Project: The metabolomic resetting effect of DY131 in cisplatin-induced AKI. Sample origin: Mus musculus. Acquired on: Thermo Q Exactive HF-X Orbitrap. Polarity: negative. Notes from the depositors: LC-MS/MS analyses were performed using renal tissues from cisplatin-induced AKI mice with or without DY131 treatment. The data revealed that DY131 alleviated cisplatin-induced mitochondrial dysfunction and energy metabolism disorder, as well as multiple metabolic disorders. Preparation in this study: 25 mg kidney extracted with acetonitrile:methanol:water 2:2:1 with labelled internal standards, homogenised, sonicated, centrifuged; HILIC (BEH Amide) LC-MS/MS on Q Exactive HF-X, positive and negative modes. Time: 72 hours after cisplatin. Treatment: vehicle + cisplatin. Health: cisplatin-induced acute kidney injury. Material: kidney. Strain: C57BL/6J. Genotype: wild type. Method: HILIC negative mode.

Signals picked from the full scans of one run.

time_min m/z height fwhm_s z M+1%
5.70 250.144 2.1e4 27 - -
5.70 172.097 1.9e4 8 - -
5.70 210.016 1.8e4 8 - -
5.72 331.103 1.3e5 3 - -
5.72 189.087 1.1e5 3 - -
5.72 162.058 7.1e4 4 - -
5.72 105.018 5.3e4 31 - -
5.72 123.030 4.4e4 8 - -
5.72 199.968 3.3e4 21 - -
5.72 253.217 2.9e4 28 - -
5.72 74.024 2.3e4 27 - -
5.72 239.077 2.1e4 26 - -
5.73 199.097 8.9e4 6 - -
5.73 137.023 3.9e4 17 - -
5.73 334.837 2.9e4 3 - -
5.73 104.042 2.4e4 21 - -
5.73 236.860 2.3e4 9 - -
5.75 165.039 1.1e5 7 - -
5.75 176.034 3.8e4 25 - -
5.75 132.867 2.0e4 5 - -
5.78 162.939 5.4e4 8 - -
5.80 112.998 7.9e4 18 - -
5.80 166.050 6.0e4 48 - -
5.80 160.910 2.4e4 25 - -
5.80 211.081 1.9e4 7 - -
5.81 133.013 5.6e4 27 - -
5.81 160.060 3.2e4 8 - -
5.81 227.067 2.0e4 12 - -
5.83 235.981 2.5e4 5 - -
5.84 276.054 1.8e5 3 - -
5.84 309.170 4.1e4 29 - -
5.84 334.895 1.3e4 8 - -
5.84 236.105 1.1e4 7 - -
5.86 217.107 8.6e4 9 - -
5.86 197.081 7.1e4 4 - -
5.86 169.086 4.5e4 7 - -
5.86 255.109 3.2e4 6 - -
5.86 203.022 3.2e4 25 - -
5.86 118.040 2.6e4 24 - -
5.86 241.217 1.6e4 17 - -
5.88 144.065 6.7e4 27 - -
5.88 213.016 2.4e4 8 - -
5.88 193.071 1.6e4 7 - -
5.89 156.023 7.3e4 4 - -
5.89 419.063 6.5e4 6 1 22
5.89 196.001 5.4e4 11 - -
5.89 162.055 2.2e4 21 - -
5.89 437.074 1.7e4 4 - -
5.89 428.072 1.1e4 4 - -
5.89 271.228 8.9e3 16 - -
5.91 241.011 4.9e4 5 - -
5.91 94.029 4.1e4 30 - -
5.91 153.029 2.3e4 24 - -
5.91 272.161 2.2e4 11 - -
5.91 220.007 2.0e4 15 - -
5.91 278.929 1.4e4 10 - -
5.92 149.044 2.0e5 4 - -
5.92 185.081 3.8e4 15 - -
5.92 236.918 1.7e4 7 - -
5.94 205.082 8.4e4 4 - -
5.94 231.123 2.7e4 4 - -
5.94 335.040 1.4e4 11 - -
5.96 256.119 2.8e4 6 - -
5.96 79.956 2.1e4 28 - -
5.96 237.061 1.4e4 19 - -
5.96 240.035 1.2e4 4 - -
5.97 140.009 2.5e4 5 - -
5.99 230.102 1.2e5 4 - -
5.99 209.045 4.2e4 6 - -
5.99 123.055 3.3e4 18 - -
5.99 202.025 2.8e4 16 - -
5.99 207.050 2.5e4 13 - -
5.99 262.955 1.3e4 7 - -
6.00 163.023 1.7e5 9 - -
6.00 241.119 5.4e4 5 - -
6.00 215.091 5.3e4 4 - -
6.00 78.958 3.6e4 5 - -
6.00 86.024 3.2e4 9 - -
6.00 132.867 1.6e4 12 - -
6.00 264.040 1.4e4 7 - -
6.00 360.035 1.1e4 7 - -
6.00 248.973 1.1e4 16 - -
6.02 229.107 7.8e4 4 - -
6.02 359.098 7.5e4 5 - -
6.02 199.035 6.8e4 4 - -
6.02 254.015 2.8e4 12 - -
6.02 182.031 2.7e4 26 - -
6.02 364.161 1.6e4 5 - -
6.02 246.059 1.3e4 7 - -
6.03 125.899 6.6e4 28 - -
6.03 204.052 1.4e4 14 - -
6.05 174.991 6.5e4 28 - -
6.05 96.968 5.6e4 28 - -
6.05 374.093 3.4e4 8 - -
6.05 216.050 3.4e4 5 - -
6.05 139.025 2.7e4 20 - -
6.05 92.024 2.6e4 26 - -
6.05 235.953 1.6e4 8 - -
6.07 143.070 4.7e4 24 - -
6.07 127.896 2.3e4 27 - -
